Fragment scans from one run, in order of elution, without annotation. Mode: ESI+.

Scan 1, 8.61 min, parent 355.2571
	129.0709,15
	131.0037,39
	139.1017,16
	149.0071,31
	178.1224,21
	183.2189,19
	187.1326,16
	197.1860,16
	205.1409,16
	245.2197,16
	295.2739,18
	299.2193,29
	300.2299,17
	313.7426,18
	331.2943,27
	332.1873,18
	336.2753,100
	336.7782,53
	336.8579,23
	337.2774,39
	337.6767,16
	337.7898,30

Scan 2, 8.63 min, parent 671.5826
	149.1384,6
	172.9329,5
	209.0478,7
	209.0881,7
	216.9077,6
	311.2937,6
	313.1788,6
	338.1633,6
	339.2837,14
	340.2821,12
	351.2799,11
	354.2755,11
	355.2245,100
	356.2227,27
	356.2768,8
	357.2238,8
	357.2732,6
	358.2887,6
	360.1900,5
	401.2327,5
	472.3438,7
	512.3633,7

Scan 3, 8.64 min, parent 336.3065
	130.9987,82
	144.8529,51
	149.0098,50
	171.0564,54
	178.1307,49
	183.8636,50
	187.1316,100
	196.1378,62
	205.1412,46
	208.2135,47
	209.0712,55
	249.1756,46
	258.2776,54
	267.1751,45
	283.1570,45
	299.2183,45
	313.0716,69
	317.2274,81
	319.3081,47
	325.0545,61
	325.2340,49
	333.1752,51

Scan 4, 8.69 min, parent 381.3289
	107.9648,35
	142.1537,37
	147.1145,41
	158.9596,46
	193.0105,38
	204.0990,43
	206.1658,40
	227.1429,33
	238.2063,36
	241.1538,43
	243.1050,48
	256.0718,33
	275.8165,40
	280.0839,46
	291.2657,37
	312.2077,34
	334.6627,36
	363.3165,51
	363.3477,60
	363.8715,34
	379.2563,47
	379.2859,100

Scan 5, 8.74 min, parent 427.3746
	143.0807,18
	158.9634,30
	220.9316,18
	226.9505,100
	239.0915,19
	253.2488,26
	255.1911,24
	283.2011,17
	288.9177,54
	288.9646,17
	335.1772,18
	356.2547,22
	374.2267,21
	386.2856,22
	397.8366,17
	412.3257,19
	412.4874,20
	413.3016,60
	417.2550,17
	425.2373,20
	425.2852,29
	425.3364,33

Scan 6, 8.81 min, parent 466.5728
	95.0257,29
	96.0783,30
	172.0236,32
	240.1352,36
	288.9212,31
	290.2106,31
	319.1357,29
	339.2997,39
	340.2022,31
	361.2606,34
	365.3030,100
	366.3051,41
	367.3150,35
	368.8665,30
	383.3020,29
	416.2304,30
	417.7831,29
	419.4935,29
	423.1623,31
	423.2350,39
	444.1337,31
	460.2078,29

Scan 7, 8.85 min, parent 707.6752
	152.0429,10
	226.9443,7
	242.9565,7
	276.1410,10
	288.3387,8
	331.1696,7
	356.9083,8
	357.2092,7
	362.9311,7
	364.1379,8
	365.3019,100
	366.3045,26
	367.2930,8
	381.3019,9
	404.1455,7
	441.2778,7
	462.0888,9
	617.2141,9
	649.7845,7
	672.9871,8
	704.4460,7
	705.4789,18

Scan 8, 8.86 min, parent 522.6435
	117.0889,76
	159.0784,69
	160.1219,63
	189.0227,74
	270.3112,100
	276.1982,64
	326.1658,71
	361.6859,76
	362.7238,72
	378.2002,63
	388.8620,63
	391.8102,67
	394.1659,75
	428.2646,71
	444.9706,65
	454.7816,65
	459.7188,72
	475.1064,71
	479.7076,69
	503.9304,63
	510.8438,65
	519.3846,76

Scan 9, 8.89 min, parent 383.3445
	117.0653,20
	196.1210,23
	204.1428,21
	225.1499,20
	228.1825,19
	253.1672,28
	257.2307,23
	259.7877,25
	264.1658,23
	285.8307,27
	295.1914,42
	296.1995,36
	313.2064,64
	327.2056,19
	331.2151,35
	332.2230,20
	343.1838,20
	356.1429,23
	362.2995,22
	380.2914,28
	381.2979,100
	381.3655,23

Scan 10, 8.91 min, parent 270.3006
	127.0710,75
	158.9654,77
	169.9833,79
	208.0886,100
	210.0571,66
	240.1572,73
	253.0715,70
	255.8688,79

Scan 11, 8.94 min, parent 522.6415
	95.0839,63
	125.9826,66
	188.9044,60
	213.0734,56
	233.1482,74
	283.6933,57
	328.1771,57
	340.3014,59
	356.2805,85
	444.3067,80
	455.2427,57
	474.9831,66
	480.4384,56
	482.9284,62
	486.3725,61
	489.3928,62
	494.3412,90
	503.1111,59
	519.3772,82
	520.3312,100
	520.4098,57
	521.0729,78

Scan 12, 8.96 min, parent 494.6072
	57.0685,33
	79.9734,35
	129.0956,33
	183.1221,35
	185.1342,38
	188.0679,37
	226.9460,69
	238.1280,33
	241.1568,35
	242.2896,36
	243.2912,32
	270.3133,34
	288.9202,100
	289.9235,49
	377.7073,37
	380.1942,40
	381.2920,55
	422.3229,43
	427.8916,36
	453.3259,33
	477.3277,39
	485.2925,38

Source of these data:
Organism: Cyanobacteria
Acquired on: maXis
Preparation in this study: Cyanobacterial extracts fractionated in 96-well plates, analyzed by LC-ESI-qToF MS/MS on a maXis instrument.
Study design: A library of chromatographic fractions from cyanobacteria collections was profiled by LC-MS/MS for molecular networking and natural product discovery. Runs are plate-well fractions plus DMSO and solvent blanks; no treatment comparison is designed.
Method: LC-ESI-qToF MS/MS, maXis
Study: Cyanobacteria
